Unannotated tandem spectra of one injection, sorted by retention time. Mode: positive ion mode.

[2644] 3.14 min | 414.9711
53.9770:9 97.1252:9 98.9760:9 117.9987:9 136.0636:9 180.9841:9 256.9743:100 274.9776:9 295.1939:9 302.1230:9 302.8807:9 313.9321:9 356.3040:9 372.9411:9

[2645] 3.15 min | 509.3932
51.9033:12 64.9611:12 97.0919:12 99.1271:12 184.0752:100 185.0834:12 208.9632:12 256.9676:25 292.1473:12 319.1328:12 327.6725:12 346.1823:12 395.9417:12 440.2607:12

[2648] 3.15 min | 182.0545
42.0350:5 54.9884:9 58.0660:5 59.0500:5 68.0508:5 71.9542:15 82.0667:5 82.9974:19 86.0609:7 98.9774:100 99.9810:45 111.0067:7 116.9918:5 137.0473:5

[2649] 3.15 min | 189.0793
49.0234:50 59.0598:50 68.0497:43 72.0806:50 84.0777:50 98.9774:100 99.9782:100 106.9678:100 110.0390:50 129.0403:50 134.0677:50 155.0555:50 161.0732:50 177.8518:50

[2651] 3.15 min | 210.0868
41.0396:12 42.0168:12 44.0495:12 57.0372:12 59.0511:100 70.0665:36 74.9350:12 86.0622:12 88.0764:60 98.9788:24 106.0859:60 123.0124:24 152.0705:24 210.0861:36

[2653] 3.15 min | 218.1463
43.0608:4 71.0487:4 74.0217:4 84.0828:9 98.9760:9 118.0674:16 128.0556:4 130.0657:4 145.0801:100 146.0619:4 147.0606:11 155.0643:4 157.0833:4 173.0750:4

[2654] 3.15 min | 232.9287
84.0803:25 88.9570:25 98.9760:100 100.9883:25 118.0644:25 132.8840:25 133.0801:25 134.0970:25 137.1049:25 145.0869:25 150.1564:21 150.9738:25 172.9031:25 207.2601:25

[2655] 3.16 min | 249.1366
55.0592:20 56.0502:30 59.0565:10 61.0143:30 72.0806:100 102.0446:10 104.0562:20 106.9707:10 110.0596:10 133.0331:10 136.0701:20 158.0536:10 172.0873:10 184.1057:10

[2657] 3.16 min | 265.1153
82.0298:16 112.0442:6 136.0652:100 148.0661:4 177.0692:4 178.0768:18 217.0917:4 223.9850:3

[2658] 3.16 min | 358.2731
60.0826:8 67.0540:8 81.0703:8 82.0311:8 85.0301:85 91.0422:8 95.0889:8 98.9788:17 136.0652:43 144.1034:8 178.0768:8 256.9743:100 341.1151:17 358.2698:26

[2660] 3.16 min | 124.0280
41.0046:5 42.0360:100 42.9143:5 46.0415:5 48.0191:5 49.9627:5 72.9808:6 78.0334:12 79.0397:6 81.0553:12 83.0001:17 90.8882:12 106.0340:6 111.0114:6

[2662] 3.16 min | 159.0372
43.0184:6 50.0075:6 54.9853:53 56.9673:6 60.9980:6 71.9531:28 76.9287:22 77.8994:6 85.0497:6 86.1027:6 95.0630:6 98.9776:100 100.9390:11 114.0391:6

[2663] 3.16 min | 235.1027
43.0203:33 54.9884:33 56.9715:33 66.9770:33 90.0580:33 97.0575:33 98.9818:100 112.0533:33 127.1161:33 128.9527:33 141.0412:33 148.1143:67 150.1187:33 177.1406:33

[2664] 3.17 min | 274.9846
58.0650:25 85.0341:100 86.0349:50 98.9803:100 108.0434:25 109.1036:25 112.0533:25 132.0092:25 150.0602:25 151.0362:25 154.1209:25 157.0325:25 168.1011:25 186.1866:50

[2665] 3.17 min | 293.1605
57.0723:25 71.8852:25 84.0830:100 90.0460:25 98.9818:75 126.9735:25 136.0654:25 137.9291:25 151.0569:25 158.1510:25 166.8643:25 168.9239:25 181.1093:25 185.0607:25

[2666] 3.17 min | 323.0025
73.0781:7 98.9762:64 104.9917:7 114.0496:7 120.9390:7 130.0627:7 138.9576:7 144.0901:7 206.9086:7 216.1984:7 222.8154:7 226.9079:7 240.9969:100 306.2093:14

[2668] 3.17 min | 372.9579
48.9320:25 62.0230:25 73.0481:25 98.9845:25 114.0406:25 123.0547:25 132.1514:25 132.9863:50 136.0687:25 154.9350:25 190.1075:50 214.9666:50 256.9770:100 312.9374:50

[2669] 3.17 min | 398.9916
98.9678:33 111.0336:33 133.9996:33 206.0584:33 207.1007:33 218.0601:33 223.8130:33 250.0716:33 256.9747:100 274.9827:33 280.9622:33 285.9072:33 312.9225:67 339.9849:67

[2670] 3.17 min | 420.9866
71.0867:13 85.1041:25 104.9931:38 170.1004:13 180.9845:25 205.2401:13 221.7928:13 256.9860:25 258.9385:13 263.0023:13 265.1605:13 274.9734:13 338.9880:63 376.2737:100

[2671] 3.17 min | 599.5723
69.0154:15 108.0521:15 151.1381:15 163.0361:15 174.9068:31 244.1225:15 297.0154:15 324.3362:15 325.2100:15 330.8556:15 335.7896:15 338.9673:15 339.7232:15 599.5643:100

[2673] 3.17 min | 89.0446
41.0433:12 42.0332:10 42.9061:10 45.9662:10 46.0663:12 47.9675:10 49.0176:10 49.9617:10 53.9038:10 58.0329:12 61.0122:100 72.0462:23 74.0049:12 81.0818:12

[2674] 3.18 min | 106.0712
41.0397:39 45.9891:8 46.9952:6 49.0127:4 58.0661:6 61.0111:100 89.0446:8

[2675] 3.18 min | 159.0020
43.9060:6 54.9864:30 61.0056:6 71.9579:12 73.9541:6 76.9300:12 83.0450:6 90.1114:6 93.8814:6 95.0589:6 98.9776:100 114.1547:6 115.0574:12 117.0589:12

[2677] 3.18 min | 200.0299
54.9864:7 98.9790:100

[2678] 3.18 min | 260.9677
54.9884:21 57.9858:10 59.0620:10 71.9508:10 86.0832:10 96.9620:10 98.9803:100 99.9854:10 101.0068:10 102.9682:21 112.0190:10 116.9890:10 140.0266:21 158.0344:21

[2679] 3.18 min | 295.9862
41.0289:13 44.0505:13 46.0663:100 57.0776:13 59.0501:26 79.9871:13 85.0510:13 86.1001:13 87.0429:13 98.9734:26 100.9277:13 120.8880:13 149.0307:26 223.9875:26

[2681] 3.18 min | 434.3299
59.0631:100 71.0512:50 98.9776:100 105.1213:50 109.8741:50 115.0107:50 123.1171:50 126.0614:50 136.0703:50 148.8712:50 154.1244:50 256.9860:100 385.1030:100 407.2384:100

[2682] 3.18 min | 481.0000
40.9641:50 52.0808:50 59.0642:50 66.9805:50 102.9896:50 106.0745:50 133.0933:50 138.9096:50 178.1427:50 184.0793:50 188.0070:50 188.9254:50 256.9747:100 338.9776:100

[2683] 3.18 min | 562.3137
73.0529:33 86.0988:67 89.0659:33 97.1295:33 114.1276:33 133.0885:33 195.1338:33 259.1398:33 287.1513:100 314.0372:33 356.1746:67 374.1830:100 455.2548:67 548.5997:67

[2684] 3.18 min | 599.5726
60.9760:10 78.8799:10 123.0017:10 150.8169:10 180.0290:10 188.9447:10 238.2016:10 240.8355:10 269.1574:10 274.9711:10 284.8697:10 288.8447:10 568.4003:19 599.5781:100

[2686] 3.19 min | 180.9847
54.9863:6 71.9531:3 98.9789:100

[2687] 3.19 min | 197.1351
54.9894:7 71.9555:12 72.9375:5 97.0796:12 98.9775:100 116.9873:5 142.9552:5

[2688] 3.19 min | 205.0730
41.0324:5 44.0504:10 46.0682:5 56.0534:10 58.0671:10 59.0015:10 61.0144:5 68.0520:10 74.0254:5 75.0239:5 85.0107:100 86.9904:15 102.0404:42 116.0195:15

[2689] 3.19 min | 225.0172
46.9066:12 55.0551:12 62.9829:12 69.0457:12 70.0654:35 72.0855:23 80.0374:23 83.0014:83 96.0810:35 101.0110:100 101.9510:94 111.0053:58 124.0277:47 207.1551:35

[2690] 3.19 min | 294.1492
43.0193:50 46.0587:50 47.9353:50 57.9751:50 83.0014:100 85.0859:50 86.0988:100 87.0415:50 93.9100:50 101.9524:100 111.0098:50 115.0754:100 127.0257:100 128.1082:100

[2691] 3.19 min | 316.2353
72.0819:100 97.0283:33 98.9817:33 127.0748:33 141.1012:33 171.1595:67 172.9717:33 187.9991:33 196.9538:67 198.9707:33 199.8677:33 203.9695:33 206.0380:33 214.9602:67

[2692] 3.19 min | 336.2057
83.9811:33 86.1014:100 98.9789:67 117.0679:67 157.0535:33 166.8951:33 171.1191:33 171.2202:33 190.9182:67 214.9643:33 234.9266:67 252.9465:33 263.7205:33 266.1109:67

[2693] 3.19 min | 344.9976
98.9789:40 104.9930:100 130.9359:20 136.0587:20 158.8409:20 170.0013:20 174.9922:20 176.8955:20 185.0835:20 190.8890:20 199.9849:20 210.0862:20 218.9449:20 265.9344:20

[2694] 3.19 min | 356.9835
65.0927:50 80.9464:100 98.9761:100 111.1238:50 112.1082:50 113.0192:50 137.1609:50 149.0872:50 199.0500:50 201.8914:50 214.9643:50 236.7374:50 254.8904:50 256.9790:50

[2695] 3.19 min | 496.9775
91.0087:18 125.0346:18 134.0190:18 143.0813:18 184.0830:18 214.9314:18 256.9723:100 283.1878:18 313.9872:18 338.9955:35 394.9332:18 396.0092:18 414.9687:70 458.2490:35

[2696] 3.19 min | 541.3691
47.9305:50 81.9001:100 155.0749:50 173.2083:50 212.8001:50 220.8894:50 242.8460:50 244.1333:50 256.9700:100 274.9615:50 280.8725:50 283.0648:50 301.0566:50 541.3618:100

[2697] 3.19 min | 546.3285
71.0665:100 113.0611:100 136.0620:100 157.8065:100 173.0142:100 207.1167:100 231.7666:100 324.2348:100 337.7753:86 337.8967:100 391.9922:100 412.0052:100 415.6847:100 529.3663:100

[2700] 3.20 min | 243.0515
79.8740:25 98.9789:100 100.9757:75 111.0587:25 151.0602:25 154.9402:25 156.8493:21 156.9989:21 158.8870:21 159.0553:21 159.8788:21 160.0494:21 171.0915:25 179.0121:25

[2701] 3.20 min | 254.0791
45.0353:50 56.0513:100 77.0446:50 82.0719:50 98.9761:50 100.0261:50 106.0874:50 112.0130:50 116.0256:50 124.0246:50 128.0732:50 131.0389:50 135.1652:50 213.0831:100

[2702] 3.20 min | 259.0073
40.9595:25 42.9594:25 56.0229:25 56.9799:25 60.9683:25 63.0833:25 66.0132:25 78.9997:25 98.9789:100 99.9881:25 100.9615:25 130.0530:25 140.0697:50 154.9349:50

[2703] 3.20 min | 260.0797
56.9640:8 71.9567:5 80.0587:5 82.0298:5 98.9789:100 140.0065:5 157.0482:8 158.9331:5

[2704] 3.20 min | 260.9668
46.0033:11 58.9950:11 98.9789:100 99.9839:11 101.9496:21 102.9710:21 123.9855:11 137.9818:11 141.0494:21 158.0219:11 195.9020:11 201.9533:11 241.0840:11 247.2834:11

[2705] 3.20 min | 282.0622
43.0202:6 69.0691:6 70.9801:6 98.9775:100 99.0824:6 110.1099:6 120.0872:17 136.0686:11 137.0737:6 184.2012:6 197.9926:6 198.9726:6 199.9730:6 241.0033:17

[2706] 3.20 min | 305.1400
46.0653:100 51.9956:33 98.9733:67 132.8922:33 146.9943:33 162.8978:33 178.8974:29 179.0535:33 223.0523:33 228.8362:33 243.0607:33 266.9070:33 282.2285:33 287.1844:33

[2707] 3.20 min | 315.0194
41.0495:16 59.0393:16 98.9775:100 115.0543:16 130.8459:16 136.0686:16 157.0870:16 195.1179:16 196.9439:16 199.2066:16 214.9561:31 232.9298:62 256.9745:62 296.9691:31

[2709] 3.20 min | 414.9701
72.0831:5 98.9775:10 157.1398:5 162.0809:5 174.0101:5 200.0366:5 206.1187:5 214.9602:5 226.9861:5 231.1828:5 253.9802:5 256.9723:100 274.9778:10 311.9956:5

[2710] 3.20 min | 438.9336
71.9042:33 74.9861:33 76.0768:33 79.0297:33 79.8828:33 87.0232:33 119.1358:33 141.1579:67 156.9232:33 161.0698:33 190.0511:33 223.8633:33 225.1351:33 312.9322:100

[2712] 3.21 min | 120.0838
42.0260:21 43.0175:25 45.9434:25 51.0233:21 52.0818:21 56.0482:25 57.0797:21 58.0661:25 59.0836:25 61.0309:25 65.0394:25 79.0223:50 91.0571:50 102.0959:100

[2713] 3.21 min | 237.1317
59.9336:4 65.9653:4 77.0483:4 80.0538:4 91.0530:8 93.0730:4 103.0567:8 107.0639:4 108.0507:8 120.0843:100 121.0642:4 125.0740:41 126.0803:4 136.0671:4

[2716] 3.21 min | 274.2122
60.0816:7 85.0315:100 95.0891:3 98.9776:3 113.1000:3 144.1104:3 215.1314:4

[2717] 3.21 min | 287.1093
56.9206:33 59.0642:33 60.0609:67 61.0100:33 65.0168:33 69.0481:67 80.9857:33 85.0328:100 112.0607:67 113.0552:67 122.0108:33 125.8280:33 128.9591:67 214.9604:67

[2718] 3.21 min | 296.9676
47.0704:9 70.0184:9 72.0879:9 98.9832:19 126.8896:9 142.8781:9 154.9403:28 172.9441:28 182.0637:9 196.9520:38 206.1068:9 214.9645:100 219.1531:28 236.9409:9

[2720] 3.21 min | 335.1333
59.0761:25 98.9762:50 114.0931:25 135.9638:25 136.0687:25 137.1709:25 149.0256:25 214.9686:25 229.0852:25 256.9725:100 262.1028:25 275.0783:25 298.3563:25 312.7908:25

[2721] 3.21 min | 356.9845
112.0533:33 116.8537:33 129.0437:33 194.0320:33 196.9559:33 212.9315:67 214.9624:67 216.0373:33 225.8718:33 256.9702:100 257.9760:67 276.7497:33 296.9621:67 335.1204:67

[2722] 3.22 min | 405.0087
71.0784:33 85.0808:33 103.1237:33 105.0003:33 110.0731:33 159.1086:33 191.2311:33 198.0501:33 229.1235:33 247.0185:100 260.1475:33 280.9717:33 283.0013:33 289.8176:33

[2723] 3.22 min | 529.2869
104.9946:50 120.0843:100 136.0818:50 173.1401:50 201.1335:50 207.1209:50 239.2656:50 265.1216:50 329.1630:100 330.1939:50 334.9301:50 382.7212:50 416.1953:50 463.2751:50

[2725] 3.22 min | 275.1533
56.0492:23 58.9994:23 85.0303:88 86.0076:75 97.0118:57 98.9748:46 132.0157:76 135.0836:46 141.0762:34 151.0586:46 154.1262:62 212.1181:100 230.1308:34 258.1318:34

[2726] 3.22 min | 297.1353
59.0512:34 75.9740:17 80.0412:17 80.9528:34 85.0238:17 86.0128:17 98.9818:17 107.0901:17 133.0933:17 196.9480:51 212.1140:34 214.9666:100 219.1531:51 245.2899:34

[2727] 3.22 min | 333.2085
42.0360:50 59.0620:100 98.9832:25 193.9988:25 201.0299:25 207.1270:25 214.9604:50 215.2716:21 219.2717:21 221.8033:21 258.1182:25 275.1505:25 287.0942:25 291.0295:25

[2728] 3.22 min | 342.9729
98.9846:16 172.9496:100 187.2370:16 199.0838:16 221.0547:13 223.1428:16 229.1660:16 240.9838:16 241.9994:63 243.0324:16 260.9710:63 284.9503:16 307.8345:16 329.3236:16

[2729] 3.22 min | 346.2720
85.0328:100 86.0975:15 98.9874:59 139.0438:15 144.1053:15 145.0499:30 156.9762:15 163.0756:15 164.0228:15 174.9961:30 187.1524:15 219.7527:15 224.9877:15 346.2770:30

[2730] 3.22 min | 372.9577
59.0491:50 80.9503:100 85.0303:50 98.9790:50 123.0578:50 124.0419:50 132.9896:50 136.0671:50 137.0590:50 196.9500:50 214.9645:100 235.1315:50 256.9838:50 267.1231:50

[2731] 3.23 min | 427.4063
41.9704:20 44.0598:20 64.9103:20 72.0831:40 101.0605:20 144.1070:40 161.1288:40 183.8544:20 253.2352:20 256.9725:20 257.7774:20 367.3799:40 410.3783:40 427.4113:100

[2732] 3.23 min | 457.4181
70.0678:10 88.0133:10 112.0518:10 113.0597:10 114.0616:10 116.0711:29 129.0661:10 137.8615:10 158.0892:10 214.9501:10 256.9792:10 293.0397:10 398.3398:29 457.4134:100

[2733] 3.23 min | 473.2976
40.9920:20 45.9767:20 70.0643:40 100.1049:20 104.0606:40 144.1779:40 183.1614:80 211.1450:100 217.1397:40 256.9657:40 257.9805:40 263.1573:60 342.2041:40 457.4194:60

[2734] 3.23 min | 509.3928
95.0562:14 112.9073:14 141.0529:14 155.0278:14 167.8006:14 184.0793:100 205.2583:28 211.1388:14 263.1505:28 285.8835:14 296.0788:14 302.2285:14 338.7655:14 342.1548:14

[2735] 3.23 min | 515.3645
55.0176:50 56.9174:50 80.9288:50 101.0746:50 112.9641:50 120.0704:100 128.0415:50 143.0226:100 161.0325:100 268.2360:100 287.1490:100 389.9473:100 467.1642:100 468.1094:100

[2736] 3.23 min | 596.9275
75.9176:50 90.9136:50 236.7938:50 246.7579:50 254.1081:50 259.0968:50 263.8052:50 265.1194:50 285.9856:50 321.8128:50 374.8031:50 427.2195:50 456.1369:50 470.9323:100

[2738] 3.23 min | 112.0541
40.9101:9 52.0220:40 67.0300:30 68.0150:50 69.0552:20 70.0667:10 70.8949:10 71.0228:10 82.0516:20 83.0604:30 84.0379:10 94.0423:30 95.0261:100 112.0548:77

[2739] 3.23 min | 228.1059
95.0247:9 112.0533:100

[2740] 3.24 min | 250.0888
53.0191:20 59.0502:20 69.0049:20 92.1129:20 95.0275:40 95.9627:20 98.9832:40 101.0648:20 106.8838:20 112.0548:100 116.8735:20 134.0403:80 139.8288:20 150.0448:20

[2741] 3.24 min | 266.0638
45.0316:9 82.0351:9 93.0581:6 94.0709:6 100.0417:9 122.0715:6 136.0655:100 137.0673:43 148.0648:9 149.0755:6 150.0569:48 178.0809:9 179.0725:9 218.0914:6

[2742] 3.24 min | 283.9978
98.9804:4 124.0107:11 136.0671:100 137.0690:8 148.0699:4 150.0620:4 179.0782:4 242.9865:4 266.0998:4

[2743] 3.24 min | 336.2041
43.9852:25 45.9615:25 54.8999:25 72.0856:25 73.0469:25 86.0989:25 89.0540:25 98.9734:25 103.0995:25 136.0655:100 137.9820:25 143.1235:25 157.0555:25 237.1293:50

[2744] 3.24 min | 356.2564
60.0817:6 62.0906:6 62.9741:6 85.0316:12 93.0446:6 98.9818:6 133.0902:6 135.1131:6 136.0655:12 139.0787:6 141.9926:6 144.1088:12 256.9727:100 356.2598:12

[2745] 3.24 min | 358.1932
85.0303:7 86.0989:13 92.9565:3 95.0960:3 98.9762:10 107.9003:3 113.0523:3 116.9222:3 136.0671:3 159.9821:3 165.0667:3 214.9688:10 256.9704:100 257.9762:7

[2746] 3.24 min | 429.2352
48.9419:50 86.0976:100 121.0256:50 159.8897:50 205.1557:50 226.8573:50 245.1800:50 256.9749:100 273.1263:50 274.8850:50 277.8615:50 278.6938:50 282.9282:50 406.3458:100

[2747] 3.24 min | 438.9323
77.9900:33 86.1002:33 150.8688:33 253.2912:33 256.9817:33 260.1500:33 261.8391:33 291.0345:33 296.9550:33 312.9327:100 338.1375:33 344.2352:33 352.9174:67 356.9816:33

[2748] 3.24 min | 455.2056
51.9156:7 54.9906:7 80.9466:7 112.0533:100 113.1450:7 115.8987:7 152.8987:7 164.8464:7 214.9605:14 228.1037:14 235.7549:7 312.9377:14 396.3343:14 414.3798:14

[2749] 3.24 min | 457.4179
60.0795:8 70.0679:8 114.0542:8 116.0803:25 136.1770:8 158.0858:25 177.9572:8 256.9772:8 257.9829:8 258.9726:17 314.2866:8 380.3387:17 398.3513:33 457.4227:100

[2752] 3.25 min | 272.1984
75.0276:11 83.0911:11 85.0303:45 89.9035:11 93.0744:23 98.9762:100 112.0623:23 119.0379:11 123.0563:11 136.0639:23 139.0472:11 150.9551:11 153.1264:11 193.1503:23

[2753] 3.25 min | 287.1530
58.9465:33 59.0610:33 60.0588:67 109.9936:33 112.0548:100 113.0448:33 172.8518:29 174.1049:29 178.9559:33 189.9701:33 205.0028:33 217.8839:33 244.0195:33 277.9178:33

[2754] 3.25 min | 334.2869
60.0588:50 91.0545:100 107.0538:50 121.0828:50 147.0865:100 174.0771:50 211.1124:100 224.0318:50 224.7876:50 229.1002:50 232.7457:50 232.9194:50 242.2204:100 334.2824:100

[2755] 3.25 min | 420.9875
46.0654:6 59.0631:6 104.9961:17 126.9593:6 147.0848:6 159.8453:6 180.9959:11 205.0128:6 232.9044:6 256.9772:17 262.9911:6 293.1939:6 338.9882:11 376.2740:100

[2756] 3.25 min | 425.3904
118.0631:100 144.1155:100 210.7634:100 241.0014:100 245.1316:100 292.6984:100 319.1989:100 319.9475:100 338.9908:100 365.3734:100 376.2795:100 402.7813:100 408.3484:100 425.3889:100

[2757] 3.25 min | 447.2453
42.0406:6 44.0505:6 50.0373:6 71.0868:6 85.1016:11 86.0989:100 116.0712:6 146.0690:8 157.1348:11 161.1075:6 174.0623:8 185.1354:17 287.1516:28 432.2044:6

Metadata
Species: Homo sapiens
Acquired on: ABI Sciex 6600 TripleTOF
Preparation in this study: Cells extracted with acetonitrile:methanol:water 2:2:1 with labeled internal standards, homogenized, sonicated, dried, reconstituted in 50% acetonitrile; HILIC (BEH Amide) UPLC with TripleTOF 6600 IDA, positive mode.
Sample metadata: material: breast cancer cells; strain: MCF-7; genotype: wild type; chromatography: Reversed phase; ACQUITY UPLC BEH Amide (100 x 2.1mm,1.7um)
Dataset: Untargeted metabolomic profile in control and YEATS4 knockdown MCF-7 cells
